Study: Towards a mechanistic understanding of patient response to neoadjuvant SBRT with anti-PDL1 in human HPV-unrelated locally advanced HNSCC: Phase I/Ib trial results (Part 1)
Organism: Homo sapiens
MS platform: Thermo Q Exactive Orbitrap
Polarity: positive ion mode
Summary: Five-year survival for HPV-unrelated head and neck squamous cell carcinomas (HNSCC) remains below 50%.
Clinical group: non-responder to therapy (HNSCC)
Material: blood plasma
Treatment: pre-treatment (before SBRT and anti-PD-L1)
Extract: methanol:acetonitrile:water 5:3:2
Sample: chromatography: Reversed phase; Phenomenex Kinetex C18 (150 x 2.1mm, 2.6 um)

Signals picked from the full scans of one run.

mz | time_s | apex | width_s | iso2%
142.948 | 41 | 3.9e6 | 2 | -
323.011 | 41 | 1.8e6 | 2 | -
198.097 | 41 | 1.3e6 | 4 | -
164.930 | 41 | 1.2e6 | 2 | -
136.062 | 41 | 9.4e5 | 79 | -
158.922 | 41 | 7.7e5 | 2 | -
262.907 | 41 | 6.4e5 | 2 | -
310.976 | 41 | 6.4e5 | 2 | -
167.013 | 41 | 5.5e5 | 4 | -
180.086 | 41 | 4.6e5 | 4 | -
180.904 | 41 | 4.3e5 | 2 | -
96.045 | 41 | 3.4e5 | 5 | -
83.061 | 42 | 1.4e7 | 6 | -
138.055 | 42 | 9.0e5 | 1 | -
88.076 | 42 | 5.5e5 | 7 | -
131.010 | 42 | 4.5e5 | 4 | -
126.055 | 42 | 3.5e5 | 75 | -
98.985 | 43 | 1.3e7 | 4 | -
140.011 | 43 | 2.8e6 | 4 | -
79.022 | 43 | 2.7e6 | 9 | -
205.118 | 43 | 4.4e5 | 5 | -
235.092 | 43 | 1.3e6 | 3 | -
249.108 | 43 | 1.3e6 | 3 | -
146.027 | 44 | 9.4e5 | 5 | -
148.043 | 44 | 8.6e5 | 6 | -
123.055 | 44 | 6.1e5 | 67 | -
166.053 | 48 | 4.6e5 | 5 | -
223.063 | 49 | 9.2e5 | 68 | -
371.101 | 49 | 7.9e5 | 70 | -
182.081 | 50 | 1.4e6 | 7 | -
165.055 | 50 | 4.0e5 | 7 | -
381.985 | 50 | 3.2e5 | 6 | 33
215.016 | 51 | 1.9e6 | 3 | 2
210.061 | 51 | 8.5e5 | 4 | -
132.102 | 53 | 7.2e6 | 10 | -
86.097 | 53 | 2.8e6 | 11 | -
172.977 | 55 | 3.5e5 | 14 | -
127.039 | 60 | 7.4e5 | 66 | -
128.071 | 60 | 4.0e5 | 68 | 7
143.997 | 60 | 3.4e5 | 49 | -
149.023 | 60 | 3.2e5 | 68 | -
153.066 | 62 | 1.3e6 | 12 | -
216.069 | 67 | 3.7e5 | 4 | -
166.086 | 70 | 5.3e6 | 17 | -
120.081 | 70 | 2.9e6 | 16 | -
158.003 | 70 | 4.1e5 | 48 | -
554.175 | 70 | 3.7e5 | 58 | -
143.040 | 70 | 3.3e5 | 45 | -
167.089 | 72 | 5.5e5 | 17 | -
125.986 | 72 | 5.0e5 | 50 | -
90.526 | 83 | 8.5e5 | 53 | -
100.076 | 84 | 4.1e6 | 20 | -
99.532 | 86 | 4.6e5 | 52 | -
158.961 | 92 | 7.9e5 | 48 | -
104.107 | 92 | 2.1e6 | 7 | -
199.069 | 95 | 7.7e5 | 17 | -
288.004 | 95 | 3.3e5 | 13 | -
346.009 | 102 | 3.4e6 | 12 | -
371.020 | 102 | 9.6e5 | 8 | -
199.988 | 102 | 5.0e5 | 48 | -
134.045 | 102 | 3.8e5 | 15 | -
232.154 | 102 | 3.7e5 | 1 | -
188.074 | 102 | 3.3e5 | 5 | -
195.123 | 102 | 6.8e5 | 4 | 4
185.128 | 103 | 3.9e6 | 2 | -
126.091 | 103 | 4.1e5 | 2 | -
239.149 | 103 | 6.9e5 | 2 | -
205.097 | 103 | 5.9e7 | 2 | 1
188.070 | 103 | 5.0e7 | 2 | 1
177.087 | 103 | 2.0e7 | 13 | 1
293.097 | 103 | 1.7e7 | 8 | -
181.072 | 103 | 6.6e6 | 1 | -
187.071 | 103 | 5.2e6 | 7 | -
235.092 | 103 | 3.7e6 | 9 | 1
315.079 | 103 | 3.0e6 | 6 | -
102.034 | 103 | 1.9e6 | 7 | -
159.076 | 103 | 1.7e6 | 7 | -
119.082 | 103 | 1.7e6 | 8 | -
102.055 | 103 | 1.4e6 | 12 | -
146.060 | 103 | 1.4e6 | 2 | -
159.092 | 103 | 1.3e6 | 1 | -
261.144 | 103 | 8.3e5 | 1 | -
129.066 | 103 | 7.9e5 | 6 | -
94.046 | 103 | 7.4e5 | 6 | -
132.081 | 103 | 7.1e5 | 2 | -
167.013 | 103 | 7.0e5 | 6 | -
111.039 | 103 | 7.0e5 | 8 | -
118.065 | 103 | 6.4e5 | 2 | -
232.064 | 103 | 6.4e5 | 1 | -
144.081 | 103 | 5.7e5 | 2 | -
110.020 | 103 | 5.4e5 | 6 | -
227.079 | 103 | 5.4e5 | 2 | -
118.050 | 103 | 5.3e5 | 12 | -
268.154 | 103 | 4.9e5 | 1 | -
130.065 | 103 | 4.0e5 | 2 | -
131.082 | 103 | 3.7e5 | 13 | -
347.012 | 103 | 3.6e5 | 12 | 15
81.521 | 103 | 3.3e5 | 6 | -
206.095 | 103 | 3.3e5 | 1 | -
409.187 | 103 | 3.2e5 | 1 | -
